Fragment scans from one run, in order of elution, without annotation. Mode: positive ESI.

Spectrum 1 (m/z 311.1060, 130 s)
- Masse 55.0547 Int. 5
- Masse 103.1421 Int. 4
- Masse 211.0533 Int. 32
- Masse 311.1061 Int. 100

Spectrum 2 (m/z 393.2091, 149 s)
- Masse 70.0655 Int. 12
- Masse 72.0812 Int. 35
- Masse 86.0968 Int. 12
- Masse 166.0896 Int. 6
- Masse 393.2115 Int. 100

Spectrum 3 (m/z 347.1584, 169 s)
- Masse 86.0966 Int. 3
- Masse 148.0734 Int. 3
- Masse 180.1018 Int. 8
- Masse 204.0635 Int. 31
- Masse 210.0010 Int. 2
- Masse 234.7644 Int. 2
- Masse 311.0930 Int. 2
- Masse 347.1578 Int. 100

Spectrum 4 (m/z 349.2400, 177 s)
- Masse 61.0915 Int. 6
- Masse 63.9968 Int. 7
- Masse 81.0704 Int. 11
- Masse 91.0546 Int. 7
- Masse 100.9024 Int. 7
- Masse 105.0701 Int. 9
- Masse 109.1014 Int. 9
- Masse 133.1019 Int. 8
- Masse 137.8246 Int. 7
- Masse 145.1018 Int. 9
- Masse 147.1179 Int. 11
- Masse 159.1176 Int. 7
- Masse 171.1173 Int. 7
- Masse 187.2104 Int. 7
- Masse 189.1285 Int. 8
- Masse 294.8448 Int. 7
- Masse 295.2078 Int. 11
- Masse 313.2168 Int. 15
- Masse 323.0352 Int. 8
- Masse 331.1925 Int. 9
- Masse 331.2280 Int. 12
- Masse 349.2372 Int. 100

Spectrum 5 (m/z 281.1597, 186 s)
- Masse 55.0549 Int. 9
- Masse 61.8877 Int. 7
- Masse 112.0758 Int. 27
- Masse 221.1264 Int. 100
- Masse 281.1569 Int. 52

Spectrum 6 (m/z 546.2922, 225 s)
- Masse 174.0775 Int. 11
- Masse 175.2078 Int. 7
- Masse 192.0889 Int. 11
- Masse 284.1882 Int. 6
- Masse 302.1969 Int. 100
- Masse 324.7275 Int. 6
- Masse 546.2881 Int. 11

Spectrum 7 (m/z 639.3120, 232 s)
- Masse 91.9098 Int. 2
- Masse 93.8583 Int. 1
- Masse 123.1415 Int. 1
- Masse 170.1318 Int. 1
- Masse 211.0577 Int. 1
- Masse 212.0661 Int. 57
- Masse 224.0660 Int. 80
- Masse 224.0879 Int. 3
- Masse 225.0703 Int. 3
- Masse 337.1498 Int. 7
- Masse 345.1552 Int. 100
- Masse 346.1589 Int. 8
- Masse 389.1450 Int. 58
- Masse 390.1479 Int. 6
- Masse 421.7977 Int. 2
- Masse 446.2991 Int. 2
- Masse 470.2397 Int. 15
- Masse 514.2299 Int. 42
- Masse 515.2337 Int. 6
- Masse 639.3121 Int. 8

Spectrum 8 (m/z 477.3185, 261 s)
- Masse 75.0266 Int. 7
- Masse 81.0704 Int. 5
- Masse 95.0856 Int. 5
- Masse 131.0856 Int. 7
- Masse 157.1008 Int. 6
- Masse 169.0498 Int. 9
- Masse 280.7930 Int. 7
- Masse 285.8014 Int. 7
- Masse 453.2200 Int. 9
- Masse 477.3217 Int. 100

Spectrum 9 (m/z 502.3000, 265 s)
- Masse 57.0283 Int. 3
- Masse 64.9710 Int. 3
- Masse 91.9137 Int. 3
- Masse 140.0685 Int. 16
- Masse 502.2959 Int. 100

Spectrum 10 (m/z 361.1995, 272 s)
- Masse 58.0224 Int. 6
- Masse 69.0706 Int. 7
- Masse 81.0702 Int. 9
- Masse 95.0857 Int. 9
- Masse 107.0856 Int. 12
- Masse 120.8729 Int. 7
- Masse 123.1169 Int. 11
- Masse 175.9250 Int. 8
- Masse 281.1507 Int. 8
- Masse 361.1983 Int. 100

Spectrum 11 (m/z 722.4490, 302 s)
- Masse 83.9443 Int. 6
- Masse 140.0811 Int. 9
- Masse 180.1022 Int. 100
- Masse 193.2143 Int. 7
- Masse 305.1861 Int. 41
- Masse 430.2705 Int. 27
- Masse 563.7159 Int. 7
- Masse 583.5720 Int. 8

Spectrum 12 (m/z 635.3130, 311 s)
- Masse 107.9882 Int. 2
- Masse 140.0680 Int. 3
- Masse 164.0477 Int. 2
- Masse 180.1023 Int. 3
- Masse 206.0487 Int. 3
- Masse 224.0599 Int. 22
- Masse 236.0590 Int. 2
- Masse 242.0693 Int. 2
- Masse 331.1347 Int. 21
- Masse 343.1414 Int. 7
- Masse 349.1441 Int. 100
- Masse 350.1482 Int. 9
- Masse 361.1434 Int. 2
- Masse 367.1123 Int. 3
- Masse 367.1545 Int. 21
- Masse 368.1548 Int. 3
- Masse 385.1426 Int. 7
- Masse 456.2169 Int. 9
- Masse 462.3199 Int. 2
- Masse 510.2287 Int. 12
- Masse 635.3112 Int. 3

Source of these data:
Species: Rattus norvegicus
Mass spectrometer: Q Exactive
Preparation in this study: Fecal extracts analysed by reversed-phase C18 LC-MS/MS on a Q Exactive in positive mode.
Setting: normal light-dark cycle
Material: feces
Treatment: prebiotic diet
Study: ONR Primary - Rat - fecal
